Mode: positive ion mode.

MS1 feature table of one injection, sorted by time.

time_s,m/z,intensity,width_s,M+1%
1006,521.460,1.7e1,8,-
1007,596.565,7.4e1,16,-
1007,538.505,5.5e1,8,-
1007,672.583,4.6e1,5,-
1007,574.487,4.4e1,9,-
1007,273.161,4.1e1,6,-
1007,129.991,3.6e1,16,-
1007,689.605,3.3e1,5,-
1007,508.442,3.2e1,9,-
1007,774.706,2.2e1,4,-
1007,748.634,1.8e1,4,-
1007,338.332,1.8e1,3,-
1007,593.537,5.2e1,11,-
1007,656.551,4.1e1,7,-
1007,663.599,4.0e1,11,-
1007,526.502,3.8e1,8,-
1007,675.601,3.7e1,13,-
1008,620.558,7.9e1,10,-
1008,632.566,6.9e1,6,-
1008,678.628,5.4e1,9,-
1008,182.188,3.0e1,9,-
1008,685.575,3.0e1,12,-
1008,625.498,2.1e1,5,-
1008,543.083,1.8e1,4,-
1008,537.137,5.7e1,4,55
1008,616.536,5.2e1,6,-
1008,621.393,3.6e1,5,-
1008,657.549,3.3e1,4,-
1009,576.503,6.3e1,11,-
1009,586.491,2.8e1,7,-
1009,498.468,2.3e1,6,-
1009,326.870,1.6e1,3,-
1009,536.484,4.8e1,5,-
1009,537.485,3.5e1,5,-
1009,427.270,3.4e1,6,-
1009,523.467,2.3e1,6,-
1009,743.628,2.3e1,4,-
1009,545.431,2.1e1,8,-
1009,765.419,2.0e1,3,-
1010,567.523,5.0e1,7,-
1010,229.135,3.6e1,2,-
1010,102.132,2.8e1,10,-
1010,533.455,2.3e1,10,-
1010,541.514,1.9e1,6,-
1010,650.602,6.8e1,32,-
1010,582.545,6.3e1,3,-
1010,638.602,5.6e1,8,-
1010,550.498,4.9e1,5,-
1010,716.655,3.4e1,5,-
1010,712.611,2.9e1,6,-
1010,532.449,2.7e1,6,-
1011,648.597,8.0e1,17,-
1011,646.576,7.1e1,17,-
1011,391.271,5.8e1,2,-
1011,674.614,5.6e1,7,-
1011,635.576,4.7e1,11,-
1011,603.518,4.2e1,3,-
1011,672.592,4.2e1,3,-
1011,742.671,1.9e1,3,-
1011,468.417,1.5e1,4,-
1012,660.594,6.2e1,13,-
1012,637.586,5.8e1,5,-
1012,540.512,4.6e1,7,-
1012,700.609,4.3e1,6,-
1012,643.536,3.7e1,4,-
1012,571.445,2.0e1,5,-
1012,519.429,1.7e1,3,-
1012,509.447,1.7e1,5,-
1012,619.549,5.7e1,4,-
1012,538.500,5.2e1,10,-
1012,273.164,4.5e1,5,-
1012,600.510,3.8e1,12,-
1012,586.487,3.6e1,7,-
1012,684.588,3.3e1,8,-
1012,229.142,3.3e1,2,-
1012,738.675,2.6e1,5,-
1012,399.291,1.8e1,6,-
1012,530.420,1.8e1,6,-
1013,604.541,6.9e1,10,-
1013,607.550,6.2e1,5,-
1013,661.581,4.6e1,9,-
1013,577.508,4.5e1,11,-
1013,524.481,4.5e1,6,-
1013,657.563,3.4e1,7,-
1013,728.624,3.1e1,5,-
1013,498.475,2.4e1,3,-
1013,680.640,5.9e1,7,-
1013,674.595,5.7e1,8,-
1013,687.593,3.5e1,5,-
1013,549.493,3.0e1,4,-
1013,521.453,2.8e1,3,-
1013,555.534,1.8e1,2,-
1014,568.545,6.7e1,4,-
1014,526.497,4.2e1,15,-
1014,573.470,2.7e1,9,-
1014,508.453,2.6e1,4,-
1014,559.461,2.3e1,6,-
1014,236.971,1.6e1,3,-
1014,636.587,7.6e1,9,-
1014,664.617,6.3e1,4,-
